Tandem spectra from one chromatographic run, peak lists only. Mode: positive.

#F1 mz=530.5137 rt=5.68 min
|mass|Relative intensity|
|---|---|
|118.088|41.8|
|147.106|32.5|
|233.066|38.1|
|271.925|72.4|
|330.854|40.3|
|357.879|45.9|
|398.852|33.6|
|399.985|35.1|
|437.898|31.7|
|507.500|100.0|
|509.514|31.3|
|510.147|30.6|
|512.511|39.2|
|528.324|31.7|

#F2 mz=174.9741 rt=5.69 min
|mass|Relative intensity|
|---|---|
|135.008|9.1|
|138.949|6.6|
|139.972|8.5|
|156.960|18.0|
|174.976|100.0|

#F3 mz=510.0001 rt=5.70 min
|mass|Relative intensity|
|---|---|
|205.140|22.2|
|247.927|16.4|
|254.963|15.4|
|272.895|15.7|
|342.933|28.6|
|377.894|15.2|
|407.921|15.7|
|430.844|15.6|
|443.479|15.9|
|454.937|21.9|
|498.496|98.9|
|498.579|18.7|
|507.490|100.0|
|507.994|30.8|

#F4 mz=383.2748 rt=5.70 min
|mass|Relative intensity|
|---|---|
|267.029|7.0|
|294.166|3.7|
|306.185|7.0|
|310.216|8.5|
|334.679|9.6|
|336.895|10.0|
|346.684|9.2|
|354.924|6.6|
|366.826|8.2|
|381.232|8.9|
|383.279|100.0|

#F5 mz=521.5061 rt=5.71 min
|mass|Relative intensity|
|---|---|
|186.985|15.2|
|226.898|14.5|
|341.922|16.3|
|350.905|18.6|
|395.471|27.9|
|417.907|14.8|
|478.334|17.0|
|492.804|15.7|
|498.488|32.6|
|507.495|100.0|
|507.998|47.1|
|508.498|37.7|
|516.497|56.9|
|519.004|16.3|

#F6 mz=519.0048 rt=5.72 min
|mass|Relative intensity|
|---|---|
|101.097|24.0|
|167.115|13.7|
|233.196|13.3|
|341.905|14.1|
|353.336|15.9|
|412.942|13.9|
|498.497|46.7|
|498.943|13.9|
|507.447|13.5|
|507.499|100.0|
|507.573|13.8|
|508.013|19.8|
|510.498|19.0|
|516.499|36.5|

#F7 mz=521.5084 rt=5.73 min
|mass|Relative intensity|
|---|---|
|207.062|13.9|
|395.481|20.2|
|451.169|14.6|
|451.492|23.6|
|483.806|14.0|
|498.488|54.2|
|506.833|17.4|
|507.502|100.0|
|507.998|31.5|
|508.498|15.1|
|510.025|17.0|
|510.985|15.2|
|516.502|21.4|
|519.009|25.5|

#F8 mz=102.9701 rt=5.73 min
|mass|Relative intensity|
|---|---|
|79.020|29.3|
|84.960|100.0|
|88.024|10.0|
|89.022|4.0|
|102.969|17.3|

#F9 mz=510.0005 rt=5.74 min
|mass|Relative intensity|
|---|---|
|103.081|17.3|
|104.084|25.3|
|147.097|17.3|
|179.115|18.9|
|371.847|21.3|
|449.175|19.1|
|473.957|18.7|
|475.495|16.8|
|478.655|17.5|
|498.498|66.1|
|498.995|26.0|
|507.497|100.0|
|507.554|25.0|
|508.016|24.3|

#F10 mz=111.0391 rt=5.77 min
|mass|Relative intensity|
|---|---|
|87.003|53.9|
|88.023|100.0|
|97.020|70.0|
|99.014|51.3|

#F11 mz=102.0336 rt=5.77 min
|mass|Relative intensity|
|---|---|
|79.018|35.2|
|82.024|8.0|
|84.962|31.7|
|88.023|100.0|
|97.028|64.6|
|98.031|9.1|

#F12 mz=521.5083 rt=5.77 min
|mass|Relative intensity|
|---|---|
|206.914|9.3|
|350.396|9.1|
|365.293|7.9|
|374.166|8.5|
|386.132|8.0|
|433.940|8.7|
|435.848|13.6|
|451.498|12.8|
|474.154|8.7|
|498.491|43.5|
|507.503|100.0|
|507.995|24.1|
|511.998|8.2|
|514.005|8.4|

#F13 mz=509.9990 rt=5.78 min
|mass|Relative intensity|
|---|---|
|103.085|28.6|
|251.910|29.5|
|270.939|35.7|
|320.990|31.0|
|361.860|29.5|
|395.488|28.0|
|408.845|31.6|
|417.767|27.7|
|429.086|27.1|
|433.936|38.6|
|493.273|42.5|
|494.288|28.9|
|498.500|58.7|
|507.500|100.0|

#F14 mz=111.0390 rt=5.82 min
|mass|Relative intensity|
|---|---|
|88.022|100.0|
|91.031|31.1|
|97.029|40.1|
|100.031|42.8|

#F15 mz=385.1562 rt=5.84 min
|mass|Relative intensity|
|---|---|
|243.162|21.7|
|261.172|26.4|
|269.181|36.5|
|287.186|71.5|
|305.196|18.2|
|312.370|16.3|
|314.850|24.3|
|336.883|21.5|
|349.139|24.2|
|350.864|26.6|
|367.150|97.6|
|367.188|18.5|
|368.869|29.4|
|385.161|100.0|

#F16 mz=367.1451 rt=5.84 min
|mass|Relative intensity|
|---|---|
|175.934|29.4|
|211.955|24.8|
|212.958|23.5|
|225.149|24.6|
|242.158|18.8|
|269.176|25.0|
|287.188|32.5|
|305.201|62.3|
|309.217|24.8|
|321.117|30.8|
|323.363|20.0|
|324.117|20.0|
|357.865|19.2|
|367.149|100.0|

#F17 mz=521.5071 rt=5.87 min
|mass|Relative intensity|
|---|---|
|194.065|13.0|
|236.904|11.0|
|271.121|14.3|
|287.187|12.1|
|310.921|13.3|
|395.486|16.4|
|407.980|11.1|
|498.492|28.2|
|498.996|19.0|
|507.495|100.0|
|508.006|43.5|
|509.999|11.2|
|516.510|11.2|
|518.623|11.2|

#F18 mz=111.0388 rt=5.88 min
|mass|Relative intensity|
|---|---|
|79.019|13.3|
|79.075|9.0|
|88.024|100.0|
|91.027|28.4|
|97.029|37.2|
|99.013|16.2|

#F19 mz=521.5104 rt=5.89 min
|mass|Relative intensity|
|---|---|
|313.870|13.6|
|339.943|25.9|
|396.803|16.5|
|423.176|14.0|
|451.289|13.0|
|459.254|14.5|
|498.514|15.4|
|499.500|18.5|
|507.501|100.0|
|508.003|12.2|
|513.463|12.7|
|518.211|12.3|
|519.323|17.6|
|519.509|19.2|

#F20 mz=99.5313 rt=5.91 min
|mass|Relative intensity|
|---|---|
|79.017|34.0|
|88.024|48.6|
|91.033|21.2|
|97.030|100.0|
|97.995|15.3|

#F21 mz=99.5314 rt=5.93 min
|mass|Relative intensity|
|---|---|
|88.023|53.9|
|91.024|17.1|
|97.005|5.8|
|97.030|100.0|

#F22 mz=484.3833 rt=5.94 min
|mass|Relative intensity|
|---|---|
|90.058|27.2|
|133.086|35.8|
|172.074|28.3|
|205.923|26.7|
|229.219|50.4|
|255.912|28.0|
|310.913|30.5|
|337.838|34.8|
|368.882|29.9|
|398.854|28.0|
|438.968|27.8|
|464.865|46.6|
|467.356|80.9|
|484.385|100.0|

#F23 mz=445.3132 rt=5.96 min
|mass|Relative intensity|
|---|---|
|161.116|23.5|
|175.146|21.5|
|199.168|22.7|
|262.920|24.1|
|304.907|21.3|
|338.888|24.5|
|363.788|25.9|
|368.860|24.9|
|382.933|20.1|
|428.831|24.5|
|435.848|20.5|
|439.951|25.6|
|443.262|24.5|
|445.317|100.0|

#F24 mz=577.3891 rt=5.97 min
|mass|Relative intensity|
|---|---|
|201.031|47.5|
|409.171|42.5|
|432.842|46.8|
|435.812|39.1|
|439.100|37.5|
|440.289|33.7|
|453.284|33.7|
|493.810|36.0|
|506.806|66.7|
|512.779|37.9|
|532.811|46.8|
|566.821|34.1|
|575.002|40.2|
|577.391|100.0|

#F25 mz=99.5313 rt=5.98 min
|mass|Relative intensity|
|---|---|
|79.017|17.8|
|80.994|43.7|
|82.022|36.2|
|88.023|19.9|
|97.029|100.0|

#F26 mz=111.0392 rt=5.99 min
|mass|Relative intensity|
|---|---|
|79.018|100.0|
|88.021|6.8|
|88.040|6.8|
|92.115|4.9|
|97.028|63.9|
|99.011|40.4|
|100.013|8.2|

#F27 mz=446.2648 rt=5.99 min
|mass|Relative intensity|
|---|---|
|171.138|100.0|
|193.941|13.6|
|199.168|83.0|
|200.162|12.4|
|253.912|11.4|
|269.148|12.0|
|333.801|11.4|
|344.293|26.4|
|344.325|12.4|
|389.353|25.0|
|413.812|14.4|
|438.855|18.7|
|444.368|86.2|
|446.263|53.3|

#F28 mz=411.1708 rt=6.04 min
|mass|Relative intensity|
|---|---|
|125.058|13.8|
|225.150|29.3|
|243.165|30.8|
|280.185|17.8|
|287.185|14.1|
|313.251|14.1|
|322.393|15.5|
|331.214|70.9|
|349.233|27.7|
|368.873|15.3|
|370.881|20.8|
|394.165|16.1|
|394.846|16.5|
|411.175|100.0|

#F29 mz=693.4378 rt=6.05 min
|mass|Relative intensity|
|---|---|
|133.085|1.4|
|175.130|1.9|
|199.169|2.4|
|421.318|1.4|
|431.142|1.4|
|443.995|1.7|
|521.281|1.5|
|542.291|1.8|
|584.781|1.9|
|661.639|2.6|
|678.819|1.7|
|685.886|2.3|
|691.694|1.5|
|693.439|100.0|

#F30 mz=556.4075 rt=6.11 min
|mass|Relative intensity|
|---|---|
|87.078|11.7|
|199.166|100.0|
|277.853|13.2|
|320.656|14.4|
|325.847|11.5|
|410.810|13.0|
|419.198|11.6|
|486.454|12.2|
|492.316|14.2|
|494.443|12.6|
|521.367|14.1|
|533.218|12.4|
|554.003|19.3|
|556.403|78.4|

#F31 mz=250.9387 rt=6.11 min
|mass|Relative intensity|
|---|---|
|143.996|38.9|
|158.926|16.8|
|179.155|24.7|
|193.120|59.5|
|200.937|31.3|
|214.932|38.9|
|222.912|26.9|
|232.927|46.5|
|234.069|19.0|
|234.952|100.0|
|239.979|33.9|
|246.971|24.7|
|248.943|26.6|
|250.938|94.9|

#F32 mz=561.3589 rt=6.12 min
|mass|Relative intensity|
|---|---|
|144.078|13.5|
|230.071|11.6|
|243.114|19.0|
|349.896|21.8|
|411.286|13.9|
|444.859|15.3|
|456.930|12.5|
|500.270|15.3|
|519.339|16.5|
|527.093|13.1|
|551.118|14.9|
|558.143|12.7|
|559.371|12.2|
|561.362|100.0|

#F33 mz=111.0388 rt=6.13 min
|mass|Relative intensity|
|---|---|
|74.977|9.0|
|79.018|100.0|
|88.022|38.6|
|90.003|22.8|
|99.882|10.1|
|109.036|31.8|

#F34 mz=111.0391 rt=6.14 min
|mass|Relative intensity|
|---|---|
|79.020|33.1|
|88.025|91.6|
|93.129|15.4|
|97.011|27.3|
|97.028|100.0|
|97.862|8.9|
|98.064|6.1|
|99.018|30.1|
|100.033|42.0|

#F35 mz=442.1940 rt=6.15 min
|mass|Relative intensity|
|---|---|
|189.160|32.5|
|232.225|34.3|
|251.899|37.1|
|273.850|42.5|
|344.813|40.4|
|348.200|38.9|
|357.243|31.4|
|391.991|35.7|
|419.181|100.0|
|423.485|32.2|
|427.020|32.2|
|437.184|31.8|
|440.232|36.4|
|442.193|59.3|

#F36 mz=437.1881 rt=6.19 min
|mass|Relative intensity|
|---|---|
|222.975|9.8|
|264.925|12.7|
|265.017|13.3|
|366.140|9.4|
|383.146|13.0|
|384.171|10.3|
|387.985|12.6|
|390.867|9.8|
|401.160|22.7|
|419.110|9.8|
|419.174|100.0|
|420.080|9.6|
|420.181|37.7|
|437.184|96.6|

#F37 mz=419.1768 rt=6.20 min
|mass|Relative intensity|
|---|---|
|205.040|9.9|
|254.877|13.9|
|276.890|8.9|
|288.041|10.5|
|329.877|9.2|
|338.326|12.2|
|341.261|15.0|
|359.872|11.8|
|365.153|12.0|
|383.163|24.2|
|385.168|11.3|
|387.193|9.7|
|401.159|26.1|
|419.180|100.0|

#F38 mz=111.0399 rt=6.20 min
|mass|Relative intensity|
|---|---|
|88.023|100.0|
|91.020|33.8|
|97.028|100.0|
|109.019|48.0|
|109.044|27.0|

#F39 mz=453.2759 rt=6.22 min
|mass|Relative intensity|
|---|---|
|151.152|14.8|
|180.984|14.4|
|227.199|44.3|
|228.202|20.6|
|239.148|14.4|
|250.109|22.9|
|275.853|14.4|
|344.818|14.1|
|359.862|17.6|
|429.332|24.3|
|436.841|17.1|
|450.770|23.9|
|450.855|16.5|
|453.281|100.0|

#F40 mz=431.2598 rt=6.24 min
|mass|Relative intensity|
|---|---|
|212.909|8.8|
|227.200|21.2|
|254.893|13.3|
|275.154|12.7|
|276.934|12.9|
|309.274|18.9|
|309.898|8.8|
|310.280|10.4|
|360.370|15.1|
|394.174|9.2|
|423.268|9.4|
|428.382|17.6|
|429.381|10.3|
|431.263|100.0|

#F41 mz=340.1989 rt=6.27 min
|mass|Relative intensity|
|---|---|
|152.057|3.9|
|161.064|11.8|
|174.073|5.4|
|184.087|5.1|
|196.085|12.9|
|227.200|19.8|
|233.078|5.7|
|249.117|10.2|
|251.078|11.6|
|253.150|4.0|
|277.093|6.0|
|322.894|7.0|
|329.884|4.4|
|340.200|100.0|

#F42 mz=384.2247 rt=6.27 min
|mass|Relative intensity|
|---|---|
|151.982|14.7|
|196.086|49.2|
|227.202|31.9|
|262.123|19.8|
|277.104|19.1|
|302.364|18.9|
|305.122|16.1|
|332.859|17.0|
|350.869|22.4|
|355.875|15.2|
|366.867|19.3|
|368.873|14.7|
|369.163|18.2|
|384.226|100.0|

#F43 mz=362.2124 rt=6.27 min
|mass|Relative intensity|
|---|---|
|124.119|10.7|
|174.070|26.1|
|196.086|11.1|
|207.048|11.8|
|218.094|14.9|
|227.202|31.2|
|233.076|11.8|
|249.110|10.4|
|255.155|12.9|
|271.135|16.1|
|318.682|10.6|
|321.122|11.1|
|330.875|16.1|
|362.217|100.0|

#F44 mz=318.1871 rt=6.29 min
|mass|Relative intensity|
|---|---|
|109.102|9.2|
|152.061|10.1|
|193.954|15.9|
|196.087|11.0|
|218.098|10.0|
|224.893|18.6|
|227.104|17.4|
|227.198|43.2|
|233.072|34.5|
|254.873|9.9|
|267.902|13.0|
|277.091|18.4|
|308.917|11.8|
|318.189|100.0|

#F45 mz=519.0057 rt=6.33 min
|mass|Relative intensity|
|---|---|
|191.047|21.7|
|268.919|20.8|
|376.142|30.1|
|395.467|20.4|
|404.488|18.5|
|411.902|23.4|
|434.137|24.8|
|451.964|21.0|
|460.358|18.7|
|493.236|18.3|
|498.494|37.8|
|498.991|19.7|
|507.499|100.0|
|516.508|59.4|

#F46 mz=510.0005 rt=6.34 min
|mass|Relative intensity|
|---|---|
|227.200|63.3|
|246.918|25.8|
|339.231|29.7|
|379.842|35.6|
|450.842|26.9|
|453.952|47.6|
|481.477|35.6|
|490.056|25.5|
|498.493|48.5|
|499.567|25.8|
|507.496|100.0|
|507.959|26.9|
|507.993|36.7|
|508.020|36.1|

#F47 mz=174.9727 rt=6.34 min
|mass|Relative intensity|
|---|---|
|106.033|2.3|
|156.959|21.8|
|158.953|8.1|
|172.997|6.7|
|174.973|100.0|

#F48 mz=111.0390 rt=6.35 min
|mass|Relative intensity|
|---|---|
|74.978|15.2|
|79.018|60.4|
|87.005|19.2|
|88.023|100.0|
|91.025|18.2|
|92.986|7.3|
|97.028|52.9|
|99.014|22.6|
|100.029|19.0|
|111.040|19.4|

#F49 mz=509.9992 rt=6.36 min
|mass|Relative intensity|
|---|---|
|178.115|20.4|
|227.201|18.0|
|330.961|17.1|
|341.170|17.4|
|353.870|19.5|
|378.288|19.5|
|380.121|20.3|
|447.240|19.4|
|451.483|17.2|
|498.493|100.0|
|499.000|24.8|
|499.489|20.4|
|507.500|89.9|
|507.995|22.2|

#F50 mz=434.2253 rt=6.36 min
|mass|Relative intensity|
|---|---|
|231.993|12.2|
|274.893|15.5|
|336.189|20.6|
|356.230|13.0|
|368.877|12.7|
|396.466|13.0|
|400.843|19.9|
|402.228|13.0|
|416.211|25.4|
|416.493|13.5|
|416.876|14.0|
|418.676|14.7|
|427.838|15.1|
|434.229|100.0|

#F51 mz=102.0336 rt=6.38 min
|mass|Relative intensity|
|---|---|
|84.961|100.0|
|84.983|22.7|
|88.022|88.4|
|88.892|13.1|
|92.938|11.6|
|97.028|96.2|

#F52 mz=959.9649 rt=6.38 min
|mass|Relative intensity|
|---|---|
|175.113|10.2|
|262.012|7.9|
|330.114|7.4|
|354.226|6.3|
|389.320|6.3|
|562.692|8.9|
|642.433|10.5|
|656.234|6.5|
|778.683|8.0|
|827.396|10.6|
|872.658|6.8|
|917.074|11.0|
|953.892|7.1|
|959.972|100.0|

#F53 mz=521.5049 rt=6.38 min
|mass|Relative intensity|
|---|---|
|229.922|24.2|
|232.922|29.4|
|249.007|23.7|
|296.158|28.6|
|322.935|26.3|
|463.806|26.3|
|464.135|35.2|
|466.484|25.5|
|492.286|26.6|
|498.495|100.0|
|507.487|83.1|
|508.022|33.3|
|513.719|25.8|
|519.810|27.1|

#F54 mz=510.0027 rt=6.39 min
|mass|Relative intensity|
|---|---|
|247.939|14.5|
|307.182|15.4|
|336.066|21.2|
|372.202|18.9|
|377.035|16.1|
|392.809|15.8|
|397.190|17.0|
|481.483|15.4|
|483.521|20.1|
|498.493|39.8|
|504.005|18.3|
|507.327|20.7|
|507.503|100.0|
|508.008|15.8|

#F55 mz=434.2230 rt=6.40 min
|mass|Relative intensity|
|---|---|
|290.877|7.3|
|293.140|15.7|
|349.891|7.2|
|354.854|9.5|
|395.052|9.0|
|415.200|7.5|
|415.234|8.5|
|416.215|50.2|
|416.405|8.6|
|417.214|14.7|
|418.222|10.0|
|420.458|8.4|
|429.910|7.7|
|434.227|100.0|

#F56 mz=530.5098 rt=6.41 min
|mass|Relative intensity|
|---|---|
|227.039|40.3|
|271.924|68.7|
|333.854|33.6|
|360.834|30.6|
|396.783|35.4|
|396.822|34.3|
|397.848|34.0|
|400.814|41.4|
|401.459|34.3|
|432.847|35.8|
|467.853|36.2|
|501.556|44.4|
|507.500|100.0|
|507.996|37.7|

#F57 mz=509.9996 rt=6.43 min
|mass|Relative intensity|
|---|---|
|275.101|23.0|
|331.978|20.8|
|352.798|31.5|
|399.077|35.0|
|446.828|25.9|
|465.252|25.7|
|498.492|100.0|
|499.005|37.6|
|500.025|23.0|
|507.322|55.0|
|507.493|29.6|
|507.612|28.6|
|508.002|63.3|
|508.337|22.0|

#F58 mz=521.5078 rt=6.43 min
|mass|Relative intensity|
|---|---|
|225.110|20.9|
|240.149|24.2|
|283.875|30.5|
|334.713|29.6|
|335.332|27.3|
|437.849|25.0|
|442.990|23.0|
|451.484|24.4|
|466.795|25.5|
|480.512|20.9|
|498.496|63.9|
|498.558|26.7|
|507.496|100.0|
|508.002|33.4|

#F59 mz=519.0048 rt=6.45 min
|mass|Relative intensity|
|---|---|
|133.087|11.7|
|168.976|11.5|
|272.038|12.3|
|283.823|13.4|
|319.940|11.7|
|377.892|19.3|
|437.361|13.6|
|472.816|14.7|
|480.480|14.6|
|498.498|64.2|
|498.990|22.9|
|507.497|100.0|
|507.999|27.1|
|516.510|37.0|

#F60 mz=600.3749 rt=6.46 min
|mass|Relative intensity|
|---|---|
|89.058|12.9|
|163.109|11.2|
|237.231|10.7|
|322.883|17.0|
|457.443|13.7|
|500.795|11.4|
|532.817|12.3|
|566.756|16.1|
|568.782|10.9|
|576.763|11.0|
|576.827|11.3|
|597.865|15.2|
|598.785|14.6|
|600.381|100.0|

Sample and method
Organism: Homo sapiens
Mass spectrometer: maXis
Preparation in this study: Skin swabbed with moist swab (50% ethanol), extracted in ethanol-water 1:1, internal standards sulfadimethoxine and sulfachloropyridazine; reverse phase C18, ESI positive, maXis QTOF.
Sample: material: facial skin swab; clinical group: healthy; method: C18 reverse phase, ESI positive, maXis; extract: ethanol-water 1:1
Study: Shiseido skin samples
Keywords: skin, beauty products
Accession: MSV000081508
